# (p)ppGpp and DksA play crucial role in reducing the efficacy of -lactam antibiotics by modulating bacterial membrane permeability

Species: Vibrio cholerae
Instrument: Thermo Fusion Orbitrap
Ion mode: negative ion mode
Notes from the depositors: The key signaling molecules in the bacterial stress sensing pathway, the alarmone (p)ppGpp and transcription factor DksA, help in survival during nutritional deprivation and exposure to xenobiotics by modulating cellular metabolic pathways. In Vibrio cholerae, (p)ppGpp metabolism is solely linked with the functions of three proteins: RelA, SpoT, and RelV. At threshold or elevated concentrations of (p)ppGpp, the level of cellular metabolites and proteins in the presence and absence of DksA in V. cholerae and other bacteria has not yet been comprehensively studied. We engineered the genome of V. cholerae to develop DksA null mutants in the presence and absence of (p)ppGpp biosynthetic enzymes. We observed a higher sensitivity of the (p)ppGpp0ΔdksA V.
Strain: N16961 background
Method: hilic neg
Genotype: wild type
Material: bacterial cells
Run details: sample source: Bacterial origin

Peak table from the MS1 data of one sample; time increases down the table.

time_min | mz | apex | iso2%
2.71 | 647.751 | 9.1e3 | -
2.71 | 547.890 | 6.8e3 | -
2.71 | 471.960 | 6.5e3 | -
2.71 | 316.995 | 6.2e3 | -
2.71 | 121.944 | 6.2e3 | -
2.71 | 248.174 | 5.9e3 | -
2.74 | 398.028 | 3.1e4 | -
2.74 | 329.085 | 2.7e4 | -
2.74 | 112.985 | 2.6e4 | -
2.74 | 120.928 | 2.3e4 | -
2.74 | 202.072 | 2.0e4 | -
2.74 | 238.076 | 1.3e4 | -
2.74 | 400.025 | 1.1e4 | -
2.74 | 359.716 | 1.0e4 | -
2.74 | 300.869 | 8.8e3 | -
2.74 | 133.014 | 8.4e3 | -
2.74 | 390.204 | 5.7e3 | -
2.74 | 278.822 | 5.0e3 | -
2.77 | 422.072 | 1.9e4 | -
2.77 | 179.045 | 1.8e4 | -
2.77 | 493.204 | 1.6e4 | -
2.77 | 224.068 | 1.3e4 | -
2.77 | 316.188 | 1.2e4 | -
2.77 | 309.095 | 1.0e4 | -
2.77 | 290.841 | 8.5e3 | -
2.80 | 229.156 | 4.4e4 | -
2.80 | 99.009 | 3.8e4 | -
2.80 | 302.172 | 3.5e4 | -
2.80 | 336.158 | 2.8e4 | -
2.80 | 175.061 | 1.2e4 | -
2.83 | 201.124 | 4.1e4 | -
2.83 | 197.009 | 3.5e4 | -
2.83 | 343.199 | 3.5e4 | -
2.83 | 211.001 | 3.4e4 | -
2.83 | 272.162 | 2.8e4 | -
2.83 | 146.082 | 2.7e4 | -
2.83 | 142.051 | 2.2e4 | -
2.83 | 199.038 | 2.1e4 | -
2.83 | 144.030 | 1.9e4 | -
2.83 | 476.142 | 1.9e4 | -
2.83 | 112.040 | 5.0e3 | -
2.86 | 318.167 | 5.1e4 | -
2.86 | 187.109 | 4.8e4 | -
2.86 | 327.095 | 4.6e4 | -
2.86 | 229.119 | 4.5e4 | -
2.86 | 98.025 | 4.4e4 | -
2.86 | 129.019 | 3.7e4 | -
2.86 | 185.022 | 3.4e4 | -
2.86 | 175.072 | 3.3e4 | -
2.86 | 97.066 | 3.3e4 | -
2.86 | 298.177 | 3.2e4 | -
2.86 | 229.083 | 3.1e4 | -
2.86 | 207.051 | 2.9e4 | -
2.86 | 332.162 | 2.8e4 | -
2.86 | 392.183 | 2.8e4 | -
2.86 | 221.976 | 2.7e4 | -
2.86 | 292.130 | 2.7e4 | -
2.86 | 163.061 | 2.4e4 | -
2.86 | 102.019 | 2.4e4 | -
2.86 | 144.066 | 2.3e4 | -
2.86 | 200.056 | 2.2e4 | -
2.86 | 329.183 | 2.2e4 | -
2.86 | 328.188 | 2.1e4 | -
2.86 | 315.168 | 2.1e4 | -
2.86 | 422.157 | 2.0e4 | -
2.86 | 83.050 | 1.7e4 | -
2.86 | 203.056 | 1.6e4 | -
2.86 | 145.014 | 1.6e4 | -
2.86 | 85.029 | 1.3e4 | -
2.86 | 173.045 | 1.2e4 | -
2.86 | 193.012 | 1.2e4 | -
2.86 | 126.020 | 1.1e4 | -
2.86 | 113.035 | 1.1e4 | -
2.86 | 159.066 | 1.0e4 | -
2.86 | 323.035 | 9.6e3 | -
2.86 | 143.035 | 9.4e3 | -
2.86 | 156.067 | 8.5e3 | -
2.89 | 165.040 | 5.2e4 | -
2.89 | 372.214 | 4.5e4 | -
2.89 | 490.162 | 4.2e4 | -
2.89 | 358.199 | 4.2e4 | -
2.89 | 185.057 | 4.0e4 | -
2.89 | 171.066 | 3.7e4 | -
2.89 | 250.973 | 2.6e4 | -
2.89 | 507.221 | 2.5e4 | -
2.89 | 157.014 | 2.4e4 | -
2.89 | 191.056 | 2.4e4 | -
2.89 | 199.969 | 2.3e4 | -
2.89 | 213.985 | 2.1e4 | -
2.89 | 345.178 | 1.5e4 | -
2.89 | 201.040 | 1.4e4 | -
2.89 | 165.032 | 1.2e4 | -
2.89 | 252.970 | 1.1e4 | -
2.89 | 72.993 | 1.0e4 | -
2.89 | 209.067 | 9.6e3 | -
2.89 | 155.071 | 5.7e3 | -
2.92 | 289.000 | 3.2e4 | -
2.92 | 251.079 | 3.0e4 | -
2.92 | 165.077 | 1.9e4 | -
2.92 | 99.045 | 1.8e4 | -
2.92 | 284.162 | 1.3e4 | -
2.92 | 216.088 | 9.3e3 | -
2.92 | 225.098 | 6.2e3 | -
2.92 | 171.077 | 5.1e3 | -
2.95 | 216.099 | 3.6e4 | -
2.95 | 411.323 | 1.7e4 | -
2.95 | 331.163 | 1.6e4 | -
2.95 | 135.045 | 1.4e4 | -
2.95 | 294.179 | 1.3e4 | -
2.95 | 255.089 | 1.2e4 | -
2.95 | 127.076 | 1.0e4 | -
2.95 | 114.980 | 1.0e4 | -
2.95 | 172.061 | 7.6e3 | -
2.95 | 686.973 | 7.1e3 | -
2.98 | 335.069 | 2.3e4 | -
2.98 | 467.244 | 1.9e4 | -
2.98 | 321.053 | 9.6e3 | -
2.98 | 225.186 | 7.7e3 | -
2.98 | 508.655 | 7.4e3 | -
2.98 | 348.925 | 6.8e3 | -
2.98 | 715.511 | 6.7e3 | -
2.98 | 136.997 | 6.6e3 | -
3.01 | 242.985 | 4.4e4 | -
3.01 | 187.061 | 3.4e4 | -
3.01 | 297.153 | 3.1e4 | -
3.01 | 244.982 | 1.5e4 | -
3.01 | 344.183 | 1.4e4 | -
3.01 | 269.249 | 1.4e4 | -
3.01 | 160.911 | 1.1e4 | -
3.01 | 657.711 | 1.1e4 | -
3.01 | 139.040 | 1.1e4 | -
3.01 | 186.829 | 1.0e4 | -
3.01 | 241.012 | 1.0e4 | -
3.01 | 500.658 | 1.0e4 | -
3.01 | 406.950 | 9.1e3 | -
3.01 | 312.734 | 9.1e3 | -
3.01 | 673.464 | 8.4e3 | -
3.01 | 163.040 | 8.1e3 | -
3.01 | 347.160 | 7.2e3 | -
3.01 | 223.082 | 6.2e3 | -
3.01 | 695.326 | 5.9e3 | -
3.01 | 242.221 | 5.8e3 | -
3.01 | 285.783 | 5.6e3 | -
3.01 | 416.848 | 5.5e3 | -
3.01 | 299.202 | 5.4e3 | -
3.01 | 414.850 | 4.9e3 | -
3.04 | 247.170 | 4.8e4 | -
3.04 | 135.921 | 4.3e4 | -
3.04 | 411.108 | 3.8e4 | -
3.04 | 184.831 | 3.4e4 | -
3.04 | 182.834 | 3.2e4 | -
3.04 | 211.001 | 3.0e4 | -
3.04 | 141.924 | 2.8e4 | -
3.04 | 205.160 | 2.8e4 | -
3.04 | 98.967 | 2.6e4 | -
3.04 | 482.559 | 2.4e4 | -
3.04 | 384.957 | 2.0e4 | -
3.04 | 408.627 | 1.9e4 | -
3.04 | 386.954 | 1.9e4 | -
3.04 | 406.630 | 1.8e4 | -
3.04 | 480.562 | 1.8e4 | -
3.04 | 109.041 | 1.6e4 | -
3.04 | 295.050 | 1.6e4 | -
3.04 | 458.889 | 1.5e4 | -
3.04 | 314.726 | 1.5e4 | -
3.04 | 146.966 | 1.5e4 | -
3.04 | 460.887 | 1.4e4 | -
3.04 | 329.153 | 1.4e4 | -
3.04 | 162.940 | 1.4e4 | -
3.04 | 137.918 | 1.3e4 | -
3.04 | 466.585 | 1.3e4 | -
3.04 | 413.105 | 1.3e4 | -
3.04 | 359.716 | 1.2e4 | -
3.04 | 410.624 | 1.2e4 | -
3.04 | 212.075 | 1.2e4 | -
3.04 | 338.043 | 1.2e4 | -
3.04 | 534.819 | 1.2e4 | -
3.04 | 136.893 | 1.1e4 | -
3.04 | 404.632 | 1.1e4 | -
3.04 | 392.653 | 1.1e4 | -
3.04 | 314.731 | 1.0e4 | -
3.04 | 238.801 | 1.0e4 | -
3.04 | 346.928 | 9.7e3 | -
3.04 | 390.655 | 9.4e3 | -
3.04 | 357.719 | 9.3e3 | -
3.04 | 320.718 | 9.1e3 | -
3.04 | 283.786 | 8.7e3 | -
3.04 | 114.934 | 8.6e3 | -
3.04 | 207.139 | 8.5e3 | -
3.04 | 687.479 | 8.3e3 | -
3.04 | 462.884 | 8.0e3 | -
3.04 | 293.003 | 7.7e3 | -
3.04 | 297.047 | 7.6e3 | -
3.04 | 262.759 | 7.6e3 | -
3.04 | 194.906 | 7.3e3 | -
3.04 | 190.861 | 7.1e3 | -
3.04 | 224.166 | 6.9e3 | -
3.04 | 240.798 | 6.7e3 | -
3.04 | 244.788 | 6.7e3 | -
3.04 | 372.988 | 6.6e3 | -
